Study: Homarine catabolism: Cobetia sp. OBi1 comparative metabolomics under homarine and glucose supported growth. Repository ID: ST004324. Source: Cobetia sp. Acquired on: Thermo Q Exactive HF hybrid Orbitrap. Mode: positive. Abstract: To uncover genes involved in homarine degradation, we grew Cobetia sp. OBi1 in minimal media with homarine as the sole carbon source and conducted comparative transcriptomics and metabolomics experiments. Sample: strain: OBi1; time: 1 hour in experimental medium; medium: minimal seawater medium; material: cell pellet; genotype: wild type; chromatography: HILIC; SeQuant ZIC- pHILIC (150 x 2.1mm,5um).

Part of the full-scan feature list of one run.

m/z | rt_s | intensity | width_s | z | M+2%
233.112 | 543 | 1.4e4 | 53 | - | -
182.191 | 543 | 1.3e4 | 31 | - | -
168.158 | 543 | 1.2e4 | 35 | - | -
182.033 | 543 | 1.1e4 | 50 | - | -
209.043 | 544 | 3.2e4 | 14 | - | -
107.071 | 544 | 1.4e4 | 93 | - | -
132.056 | 544 | 1.2e4 | 95 | - | -
318.301 | 544 | 9.0e3 | 9 | - | -
218.103 | 545 | 9.1e4 | 17 | 1 | -
388.118 | 545 | 3.0e4 | 25 | - | -
306.081 | 545 | 1.8e4 | 13 | - | -
181.999 | 545 | 1.4e4 | 35 | - | -
194.048 | 545 | 1.4e4 | 15 | - | -
144.081 | 545 | 1.1e4 | 24 | - | -
129.139 | 545 | 9.1e3 | 6 | - | -
76.103 | 546 | 4.1e4 | 15 | - | -
124.112 | 546 | 1.3e4 | 20 | - | -
166.058 | 546 | 1.0e4 | 10 | - | -
200.008 | 546 | 9.3e3 | 24 | - | -
126.128 | 546 | 9.2e3 | 16 | - | -
196.007 | 546 | 8.8e3 | 19 | - | -
75.097 | 547 | 1.2e4 | 13 | - | -
226.054 | 547 | 9.9e3 | 15 | - | -
122.097 | 548 | 7.2e4 | 117 | - | -
378.134 | 548 | 3.0e4 | 15 | - | -
154.086 | 548 | 1.6e4 | 82 | - | -
156.045 | 548 | 1.4e4 | 10 | - | -
135.030 | 549 | 5.5e4 | 13 | - | -
91.055 | 549 | 4.0e4 | 32 | - | -
119.050 | 549 | 3.4e4 | 14 | - | -
93.022 | 549 | 2.9e4 | 36 | - | -
343.006 | 549 | 2.3e4 | 27 | - | -
815.080 | 549 | 2.1e4 | 9 | - | -
309.552 | 549 | 1.5e4 | 8 | - | -
212.212 | 549 | 1.5e4 | 37 | - | -
121.065 | 549 | 1.1e4 | 4 | - | -
111.081 | 549 | 1.1e4 | 7 | - | -
740.578 | 549 | 1.0e4 | 9 | - | -
175.054 | 549 | 9.6e3 | 37 | - | -
123.044 | 550 | 5.7e4 | 19 | - | -
61.049 | 550 | 2.4e4 | 27 | - | -
147.044 | 550 | 2.3e4 | 12 | - | -
110.035 | 550 | 2.2e4 | 13 | - | -
288.088 | 550 | 2.1e4 | 11 | - | -
104.108 | 550 | 9.8e3 | 46 | - | -
165.055 | 551 | 9.5e4 | 18 | - | -
153.041 | 551 | 4.2e4 | 15 | - | -
153.054 | 551 | 3.3e4 | 12 | - | -
766.095 | 551 | 3.0e4 | 34 | - | -
579.571 | 551 | 2.0e4 | 7 | - | -
95.050 | 552 | 2.8e4 | 17 | - | -
173.092 | 552 | 2.3e4 | 9 | - | -
550.563 | 552 | 2.2e4 | 10 | - | -
449.050 | 552 | 2.0e4 | 16 | - | -
724.014 | 552 | 1.8e4 | 30 | - | -
739.580 | 552 | 1.6e4 | 15 | - | -
471.559 | 552 | 1.6e4 | 9 | - | -
733.997 | 552 | 1.2e4 | 29 | - | -
341.046 | 553 | 4.6e4 | 16 | - | -
416.557 | 553 | 2.6e4 | 11 | - | -
101.108 | 553 | 1.8e4 | 31 | - | -
60.058 | 554 | 7.9e4 | 11 | - | -
322.668 | 554 | 3.8e4 | 17 | - | -
228.069 | 554 | 3.0e4 | 75 | - | -
234.041 | 554 | 1.9e4 | 20 | - | -
94.046 | 554 | 1.6e4 | 10 | - | -
131.054 | 554 | 1.4e4 | 4 | - | -
94.053 | 554 | 1.0e4 | 4 | - | -
135.048 | 555 | 2.9e4 | 88 | - | -
876.072 | 555 | 2.8e4 | 6 | - | -
198.011 | 555 | 2.6e4 | 35 | - | -
768.091 | 555 | 2.2e4 | 34 | - | -
872.078 | 556 | 6.9e4 | 14 | - | -
337.052 | 556 | 6.0e4 | 18 | - | -
712.569 | 556 | 5.4e4 | 15 | - | -
171.077 | 556 | 4.9e4 | 8 | - | -
871.079 | 556 | 4.4e4 | 8 | - | -
239.070 | 556 | 3.2e4 | 7 | - | -
213.094 | 556 | 1.9e4 | 8 | - | -
450.049 | 557 | 8.0e4 | 19 | - | -
874.075 | 557 | 4.9e4 | 23 | - | -
551.562 | 557 | 4.9e4 | 11 | - | -
604.066 | 558 | 7.6e4 | 15 | - | -
715.565 | 558 | 4.4e4 | 8 | - | -
367.548 | 558 | 2.8e4 | 5 | - | -
162.090 | 559 | 1.1e5 | 8 | - | -
658.069 | 559 | 7.9e4 | 7 | - | -
98.061 | 559 | 6.3e4 | 11 | - | -
443.059 | 559 | 3.5e4 | 6 | - | -
171.092 | 559 | 8.4e4 | 4 | - | -
552.560 | 559 | 8.2e4 | 8 | - | -
819.075 | 559 | 8.0e4 | 15 | - | -
289.041 | 559 | 6.6e4 | 6 | - | -
447.053 | 559 | 6.5e4 | 18 | - | -
73.077 | 559 | 5.4e4 | 87 | - | -
445.055 | 560 | 8.4e4 | 15 | - | -
713.567 | 560 | 7.5e4 | 10 | - | -
366.550 | 560 | 7.1e4 | 6 | - | -
392.052 | 560 | 4.9e4 | 8 | - | -
714.565 | 562 | 1.1e5 | 3 | - | -
420.551 | 562 | 7.9e4 | 9 | - | -
183.074 | 563 | 1.1e5 | 5 | - | -
73.035 | 563 | 9.1e4 | 6 | - | -
90.061 | 563 | 8.2e4 | 29 | - | -
313.546 | 563 | 7.4e4 | 5 | - | -
558.052 | 563 | 6.0e4 | 9 | - | -
105.091 | 564 | 5.7e4 | 16 | - | -
418.554 | 565 | 9.5e4 | 35 | - | -
102.128 | 567 | 1.1e5 | 8 | - | -
551.563 | 567 | 1.0e5 | 17 | - | -
716.028 | 567 | 1.0e5 | 6 | - | -
442.061 | 567 | 9.6e4 | 34 | - | -
130.159 | 568 | 7.5e4 | 12 | - | -
91.030 | 569 | 7.3e4 | 24 | - | -
552.559 | 570 | 8.2e4 | 16 | - | -
711.570 | 572 | 1.1e5 | 9 | - | -
718.024 | 572 | 1.1e5 | 30 | - | -
311.549 | 572 | 1.0e5 | 10 | - | -
395.048 | 573 | 1.1e5 | 21 | - | -
604.066 | 574 | 1.1e5 | 10 | - | -
105.091 | 574 | 7.3e4 | 11 | - | -
341.046 | 575 | 8.5e4 | 6 | - | -
312.547 | 575 | 7.5e4 | 10 | - | -
73.035 | 575 | 6.7e4 | 11 | - | -
503.052 | 576 | 7.1e4 | 9 | - | -
344.042 | 577 | 9.5e4 | 10 | - | -
821.072 | 577 | 8.5e4 | 30 | - | -
417.555 | 577 | 7.1e4 | 11 | - | -
419.552 | 578 | 1.1e5 | 21 | - | -
450.049 | 578 | 8.3e4 | 10 | - | -
337.052 | 578 | 8.1e4 | 9 | - | -
470.561 | 578 | 5.4e4 | 6 | - | -
420.551 | 579 | 1.1e5 | 9 | - | -
823.068 | 580 | 6.1e4 | 9 | - | -
660.065 | 581 | 7.9e4 | 5 | - | -
93.022 | 582 | 3.9e4 | 7 | - | -
178.123 | 582 | 3.7e4 | 5 | - | -
125.082 | 585 | 2.2e4 | 6 | - | -
183.996 | 586 | 2.0e4 | 6 | - | -
93.045 | 586 | 2.0e4 | 10 | - | -
284.099 | 586 | 1.1e4 | 17 | - | -
95.019 | 587 | 1.5e4 | 61 | - | -
345.003 | 587 | 1.4e4 | 7 | - | -
194.118 | 588 | 9.5e4 | 93 | - | -
183.113 | 588 | 8.5e4 | 24 | - | -
112.076 | 588 | 4.0e4 | 73 | - | -
194.010 | 588 | 1.3e4 | 5 | - | -
136.022 | 588 | 1.1e4 | 46 | - | -
71.069 | 588 | 8.0e3 | 24 | - | -
93.022 | 589 | 3.2e4 | 69 | - | -
86.097 | 589 | 2.7e4 | 18 | - | -
106.066 | 589 | 2.0e4 | 7 | - | -
85.052 | 589 | 2.0e4 | 15 | - | -
70.041 | 589 | 1.5e4 | 9 | - | -
120.081 | 589 | 1.0e4 | 8 | - | -
172.153 | 589 | 8.7e3 | 50 | - | -
140.011 | 590 | 1.0e5 | 11 | - | -
112.062 | 590 | 1.0e5 | 21 | - | -
96.056 | 590 | 4.8e4 | 16 | - | -
173.021 | 590 | 4.0e4 | 11 | - | -
114.111 | 590 | 3.3e4 | 69 | - | -
120.056 | 590 | 2.3e4 | 10 | - | -
256.166 | 590 | 9.7e3 | 51 | - | -
116.144 | 590 | 8.5e3 | 10 | - | -
192.138 | 590 | 8.4e3 | 7 | - | -
292.015 | 591 | 9.1e4 | 37 | - | -
124.076 | 591 | 5.5e4 | 18 | - | -
292.116 | 591 | 4.9e4 | 7 | - | -
89.035 | 591 | 2.5e4 | 63 | - | -
141.103 | 591 | 2.3e4 | 15 | - | -
152.057 | 591 | 2.0e4 | 9 | - | -
226.108 | 591 | 1.7e4 | 15 | - | -
144.139 | 591 | 1.6e4 | 55 | - | -
210.059 | 591 | 1.4e4 | 22 | - | -
256.264 | 591 | 1.1e4 | 18 | - | -
107.071 | 591 | 1.1e4 | 42 | - | -
234.186 | 591 | 1.0e4 | 12 | - | -
188.128 | 591 | 8.8e3 | 17 | - | -
186.186 | 591 | 8.7e3 | 7 | - | -
338.342 | 592 | 9.0e4 | 37 | 1 | -
198.098 | 592 | 4.7e4 | 5 | - | -
111.067 | 592 | 3.3e4 | 41 | - | -
182.033 | 592 | 3.1e4 | 13 | - | -
223.977 | 592 | 2.7e4 | 30 | - | -
277.200 | 592 | 2.7e4 | 68 | - | -
285.014 | 592 | 2.6e4 | 9 | - | -
241.155 | 592 | 2.2e4 | 67 | - | -
537.074 | 592 | 1.6e4 | 5 | - | -
257.153 | 592 | 1.6e4 | 6 | - | -
350.122 | 592 | 1.5e4 | 6 | - | -
515.091 | 592 | 1.3e4 | 6 | - | -
97.051 | 592 | 1.2e4 | 21 | - | -
141.114 | 592 | 1.2e4 | 56 | - | -
166.098 | 592 | 1.2e4 | 6 | - | -
100.051 | 592 | 1.1e4 | 48 | - | -
184.031 | 592 | 9.5e3 | 7 | - | -
141.074 | 592 | 8.8e3 | 26 | - | -
195.088 | 592 | 8.6e3 | 8 | - | -
153.090 | 593 | 8.1e4 | 12 | - | -
117.114 | 593 | 3.9e4 | 6 | - | -
